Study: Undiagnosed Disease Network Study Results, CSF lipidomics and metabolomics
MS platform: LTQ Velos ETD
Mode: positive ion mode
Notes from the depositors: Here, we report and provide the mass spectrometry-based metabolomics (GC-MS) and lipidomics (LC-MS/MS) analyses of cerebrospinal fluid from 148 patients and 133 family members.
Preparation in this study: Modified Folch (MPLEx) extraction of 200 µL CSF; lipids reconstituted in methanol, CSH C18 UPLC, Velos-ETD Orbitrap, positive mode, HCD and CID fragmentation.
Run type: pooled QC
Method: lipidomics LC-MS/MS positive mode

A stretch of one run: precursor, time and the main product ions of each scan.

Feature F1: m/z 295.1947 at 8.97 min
large (above 20% of base peak): 295.1928, 277.1615. medium (5-20%): 263.3038, 235.2181, 123.0974, 237.0085, 207.0963, 149.1550, 249.1823, 259.2174, 253.0979. small (below 5%): 181.1581, 171.1974, 191.2027, 179.2279, 137.1303, 278.2431, 111.1420, 109.1452, 267.2602, 238.9053, 241.1872, 225.0331, 169.1995, 265.1808, 221.2560, 193.2352, 159.0825.

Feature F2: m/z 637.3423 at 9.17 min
large (above 20% of base peak): 637.3445, 353.1887, 581.2859, 525.2240. medium (5-20%): 165.0316, 297.1258, 241.0633, 525.1578. small (below 5%): 393.0880.

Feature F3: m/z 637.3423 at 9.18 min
large (above 20% of base peak): 581.2795. medium (5-20%): 637.3461, 353.1948. small (below 5%): 525.2143.

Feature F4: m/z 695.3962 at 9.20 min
large (above 20% of base peak): 637.3433, 695.3948. medium (5-20%): 581.2802. small (below 5%): 353.1896.

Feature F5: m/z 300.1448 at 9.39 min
large (above 20% of base peak): 283.1430, 282.2126. medium (5-20%): 237.2439. small (below 5%): 265.1393, 254.3059, 242.0446, 264.0917, 272.3210, 258.1948, 241.0203.

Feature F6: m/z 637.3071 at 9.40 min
large (above 20% of base peak): 637.3058, 581.2432. medium (5-20%): 393.0874, 525.1807, 337.0247. small (below 5%): 469.1182, 449.1502, 353.1885, 147.1173.

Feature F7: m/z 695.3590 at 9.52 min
large (above 20% of base peak): 184.0737. medium (5-20%): 185.0783. small (below 5%): 582.5139, 509.0238, 665.1260, 511.4961, 133.0086, 265.7581, 589.1047, 613.8640, 325.2968, 484.1500, 263.7893, 197.0723, 212.8597.

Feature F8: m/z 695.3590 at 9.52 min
large (above 20% of base peak): 184.1362, 677.5771, 637.4302, 635.2656, 651.0240. medium (5-20%): 621.1559, 678.6094, 676.9105, 686.3977, 457.3396, 607.2925, 646.0590, 365.1068, 451.4990, 657.2804, 659.4584, 565.2614, 467.2552, 610.1863, 529.5823, 533.1375, 636.2520, 559.3851, 563.3976, 481.3670, 359.3585, 309.2745, 414.1431.

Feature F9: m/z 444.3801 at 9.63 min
large (above 20% of base peak): 427.2511, 342.2966, 426.4054. medium (5-20%): 384.1473, 409.3172, 325.2229, 385.1735, 234.1892, 359.0967, 412.3535, 386.0507, 256.1927, 257.2446, 369.0926, 398.8937, 401.4368, 296.2885, 408.4713, 416.4702. small (below 5%): 403.3558, 400.0181, 363.2529, 410.4079, 425.4833, 314.1621, 381.2733, 367.1950, 386.9496.

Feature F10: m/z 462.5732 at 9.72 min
large (above 20% of base peak): 445.5392, 145.0583, 143.0854, 444.6542. small (below 5%): 146.0621.

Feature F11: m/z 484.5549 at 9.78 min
large (above 20% of base peak): 467.3017, 335.3291, 466.2663, 425.1750, 399.9326, 424.2156. medium (5-20%): 475.7719, 449.4120, 441.1998, 426.1156, 329.3548, 427.2098, 298.3034, 384.4253, 417.6660, 398.7740, 313.3109, 421.3458, 397.3324, 185.2195, 353.2560, 448.4074, 339.2379, 311.3002, 411.3665, 281.2361.

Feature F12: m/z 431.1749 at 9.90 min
large (above 20% of base peak): 375.1412, 161.0624, 224.9989, 319.0471, 335.2075. medium (5-20%): 179.0581, 311.2462, 243.0893, 413.2213, 255.0697, 279.1095, 357.1508. small (below 5%): 215.1577, 281.1979.

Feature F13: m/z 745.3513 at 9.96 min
large (above 20% of base peak): 687.2577, 727.5350, 728.5530. medium (5-20%): 503.3400, 685.3721, 726.0919. small (below 5%): 660.3458, 709.2062, 615.3935.

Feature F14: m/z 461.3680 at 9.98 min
large (above 20% of base peak): 205.1057, 206.1118, 163.1172, 223.1387, 401.3477. medium (5-20%): 162.1111, 191.1124, 204.0996, 400.3415. small (below 5%): 164.1012, 163.0954, 192.0965, 136.1062, 134.0907, 443.3616, 190.1062.

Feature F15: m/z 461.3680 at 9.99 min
large (above 20% of base peak): 223.1444, 429.3574, 428.3893, 205.1159. medium (5-20%): 401.3894, 443.3896, 206.1148, 442.4006, 222.2765, 400.3838.

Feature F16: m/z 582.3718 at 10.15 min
large (above 20% of base peak): 96.0807, 582.3724. medium (5-20%): 375.1730, 431.2354. small (below 5%): 487.2983.

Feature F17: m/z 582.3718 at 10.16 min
large (above 20% of base peak): 431.2153, 526.2802, 487.2567, 375.1726. medium (5-20%): 470.2052, 525.0357, 565.3809.

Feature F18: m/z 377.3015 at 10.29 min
large (above 20% of base peak): 85.0857, 359.3227, 132.0385, 92.1240, 195.1549, 360.3597, 135.1111. medium (5-20%): 317.2695, 87.0786, 247.0531, 102.0529, 289.2901, 319.1880, 261.1577, 333.0939, 226.9691, 101.1032, 331.2708. small (below 5%): 339.1264, 87.9420, 279.2651, 173.1797, 193.0711, 89.1200, 321.1300, 113.0452, 265.3010, 235.2498.

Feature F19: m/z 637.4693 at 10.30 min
large (above 20% of base peak): 581.2438, 133.0863, 177.1124, 525.1805. medium (5-20%): 393.0867, 102.0677, 221.1392. small (below 5%): 124.0809, 117.0916.

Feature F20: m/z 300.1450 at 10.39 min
large (above 20% of base peak): 283.1047, 282.1139, 255.2281. medium (5-20%): 240.1177, 241.0201, 254.1670, 264.2916, 242.1389, 259.0785, 123.1426, 223.2513. small (below 5%): 226.1440, 168.1160, 257.2288, 174.1863, 265.2113.

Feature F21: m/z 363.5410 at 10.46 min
large (above 20% of base peak): 116.0534, 90.1261, 111.0392, 110.1491, 118.0495, 336.3496, 192.9379, 219.2527, 267.8500.

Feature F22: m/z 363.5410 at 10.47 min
large (above 20% of base peak): 344.7538, 302.7266, 247.0603, 149.1273. medium (5-20%): 327.2953, 195.1425, 305.2589, 319.2843, 99.1183, 170.1968, 177.0668, 304.0859, 317.3140, 321.1029, 281.0890, 251.2330, 306.1407, 307.2839, 123.1348, 223.1049, 116.1371, 219.2067, 113.1306. small (below 5%): 279.0496, 320.0762, 187.0934, 153.0696, 152.1555.

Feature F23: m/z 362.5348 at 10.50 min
large (above 20% of base peak): 116.0531. medium (5-20%): 118.0483, 306.1268, 90.1265, 212.0780, 152.0721. small (below 5%): 184.1502, 211.0743, 150.1677, 95.0504, 231.9717, 260.7164, 292.9792, 266.0574.

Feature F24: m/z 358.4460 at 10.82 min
large (above 20% of base peak): 116.0532, 130.1229, 229.9735, 269.2502. medium (5-20%): 239.9700, 248.8353.

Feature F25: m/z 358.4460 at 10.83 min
large (above 20% of base peak): 341.1724, 340.2523. medium (5-20%): 323.2215, 299.0735, 255.2813, 272.9388, 281.1558, 181.0205, 298.0651, 88.0902, 271.1673, 143.1163, 284.3406, 313.1956, 183.1353, 322.1844. small (below 5%): 123.0610, 109.1205, 304.9677, 314.1954, 295.2064, 211.0060, 195.1797, 256.2484, 342.2979, 283.2053, 297.2413, 330.6612.

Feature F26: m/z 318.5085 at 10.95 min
large (above 20% of base peak): 127.1211, 223.1490, 112.1130. medium (5-20%): 107.1144, 297.8895, 122.1407, 106.1341, 224.2857, 140.1349, 280.0763, 199.1693.

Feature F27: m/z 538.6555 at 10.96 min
large (above 20% of base peak): 206.1553, 146.1118, 132.0961, 132.1183. medium (5-20%): 238.1817. small (below 5%): 131.1120.

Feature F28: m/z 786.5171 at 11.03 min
large (above 20% of base peak): 435.2515, 533.2299, 311.2943, 374.2083, 413.2680, 120.9663. medium (5-20%): 136.0880, 738.0464, 672.5675, 296.7185, 488.9038, 583.0675, 454.1539, 475.2181, 502.8877, 116.9044, 436.3963.

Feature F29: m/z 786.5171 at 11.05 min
large (above 20% of base peak): 533.2620, 769.6687, 701.2465, 768.5714, 374.2300, 728.4824, 704.7119. medium (5-20%): 726.1993, 568.2236, 727.1940, 751.4319, 750.3954, 743.3550, 468.2477, 730.3322, 731.3048, 724.0382, 649.7908, 330.0506, 714.2919, 479.4167, 742.5737, 704.0299, 685.3682, 701.9069, 579.3177, 596.4488, 466.3440.

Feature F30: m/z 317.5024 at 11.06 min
large (above 20% of base peak): 111.0981, 127.1245, 191.2420. medium (5-20%): 298.7550, 112.1424, 257.3159, 275.0937, 93.0992, 128.1403, 141.1871, 101.0816.

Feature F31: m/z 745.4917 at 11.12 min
large (above 20% of base peak): 219.1413, 728.2251. medium (5-20%): 672.2880, 203.0940. small (below 5%): 726.8027, 689.4166.

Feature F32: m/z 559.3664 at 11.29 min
large (above 20% of base peak): 541.3875, 503.2111, 542.3728. medium (5-20%): 501.1626, 499.2048, 474.5560, 550.0926, 523.5669, 485.2240, 443.1980, 371.3024, 471.2090, 441.2906, 447.1606, 240.9510, 427.3173. small (below 5%): 369.1983, 445.3157, 353.1718, 341.1608, 255.2378, 524.2465, 411.2555, 500.2886, 438.3101, 527.6555, 467.2532, 429.2267.

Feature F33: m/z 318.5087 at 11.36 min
large (above 20% of base peak): 111.1243, 95.1041, 301.1269, 223.2524, 300.1015. medium (5-20%): 99.1295, 82.0762, 157.1975, 217.0238, 124.1262, 233.1873, 189.1020, 237.9074, 283.3498, 272.7051, 150.1791, 274.7508.

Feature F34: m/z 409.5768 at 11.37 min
large (above 20% of base peak): 109.1120. medium (5-20%): 108.1377.

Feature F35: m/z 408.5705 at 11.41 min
large (above 20% of base peak): 109.1021, 108.0959. small (below 5%): 348.2585.

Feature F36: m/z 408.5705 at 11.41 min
large (above 20% of base peak): 109.0624, 108.0921, 375.7051.

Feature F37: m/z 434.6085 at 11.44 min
large (above 20% of base peak): 134.1339.

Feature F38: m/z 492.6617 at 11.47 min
large (above 20% of base peak): 292.1628, 403.4194, 257.0866, 164.9191.

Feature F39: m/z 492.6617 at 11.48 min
large (above 20% of base peak): 475.2934, 474.3564, 433.2390, 447.3314, 483.7381, 434.4000, 396.4436, 457.2796, 432.2718, 449.0282, 476.3212, 406.9397. medium (5-20%): 435.1666, 285.2783, 363.3161, 431.1435, 210.1669, 404.8441, 456.2769, 307.1241, 164.0870, 415.3276, 430.1443, 393.4778, 455.4900, 137.1187, 380.1171, 450.4598.

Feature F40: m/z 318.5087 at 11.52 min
large (above 20% of base peak): 301.2919, 143.1733, 125.0908, 278.3461, 109.1411. medium (5-20%): 157.1618, 265.2022, 290.1886, 187.0912, 235.8746, 221.8267, 245.2916.

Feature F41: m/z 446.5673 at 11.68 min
large (above 20% of base peak): 147.1248. medium (5-20%): 128.0729, 104.0748. small (below 5%): 105.1386, 146.0843.

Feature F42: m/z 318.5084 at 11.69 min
large (above 20% of base peak): 301.1746, 127.0843, 300.2473, 157.0600, 159.1787. medium (5-20%): 169.1176, 213.1668, 274.1581, 243.1631, 201.2267, 108.1111, 311.1029, 97.1283, 299.1645, 273.1079, 165.0739, 258.1885, 290.2617.

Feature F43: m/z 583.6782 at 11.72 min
large (above 20% of base peak): 525.4631, 523.4459, 565.2762. medium (5-20%): 311.2521, 547.3372, 566.4354, 219.2655, 527.2300, 509.3900, 455.2722, 526.1932, 395.1996, 541.6682, 229.0901, 469.3160, 499.0578, 567.2579, 512.2761, 409.4191, 563.3083, 553.4405, 377.2224, 467.4955, 548.4177, 479.1420, 521.3279, 522.3496, 411.2719.

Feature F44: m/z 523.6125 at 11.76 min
large (above 20% of base peak): 206.1118, 205.1057, 164.1234, 224.1449, 163.1173, 223.1387. medium (5-20%): 207.1179, 204.0995, 505.6052, 191.1123, 133.0844. small (below 5%): 192.0963, 504.5976, 164.1016, 162.1110, 192.1185, 134.0906, 163.0952, 191.0902, 523.6144, 173.0793, 136.1063.

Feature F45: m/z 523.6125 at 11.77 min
large (above 20% of base peak): 224.1706, 490.6745, 223.1907, 206.1387, 504.6722, 205.1498, 462.6932. medium (5-20%): 207.1181, 164.1475, 163.1443, 204.1592, 492.2766, 503.6620.

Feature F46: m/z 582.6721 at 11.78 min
large (above 20% of base peak): 565.3330, 526.2708, 524.5770, 523.7476, 564.2640, 525.3227, 522.5422, 527.2349, 547.1719. medium (5-20%): 497.1596, 519.2732, 521.5151, 454.9808, 511.2913, 495.3683, 551.9714, 323.2466, 574.4723, 497.9853, 544.6723, 337.3335, 354.2033, 538.3896, 572.7032, 421.4652, 353.1451, 299.0532, 396.4351.

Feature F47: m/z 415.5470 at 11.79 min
large (above 20% of base peak): 115.0303.

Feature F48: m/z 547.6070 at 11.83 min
large (above 20% of base peak): 547.6104. small (below 5%): 530.3275, 529.3261.

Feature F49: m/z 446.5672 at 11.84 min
large (above 20% of base peak): 147.0501. medium (5-20%): 429.2846, 104.0717, 391.1238, 128.0694, 428.4276, 411.3022, 430.2111. small (below 5%): 369.1780, 387.1264, 386.1148, 259.0871, 146.1175.

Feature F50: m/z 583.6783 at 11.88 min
large (above 20% of base peak): 567.4402, 525.6301, 526.6736. medium (5-20%): 566.5193, 371.2424, 549.4898, 524.1677, 433.3228, 219.1489, 497.2680, 311.2225, 541.3360, 499.4970, 503.2110, 507.4380. small (below 5%): 297.0147, 548.5397, 511.3546, 547.5293, 287.2661, 498.8018, 455.3629, 540.5516, 309.2519, 435.0796, 575.6359, 413.1844, 229.2066.

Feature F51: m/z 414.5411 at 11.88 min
large (above 20% of base peak): 115.0438. small (below 5%): 114.0831.
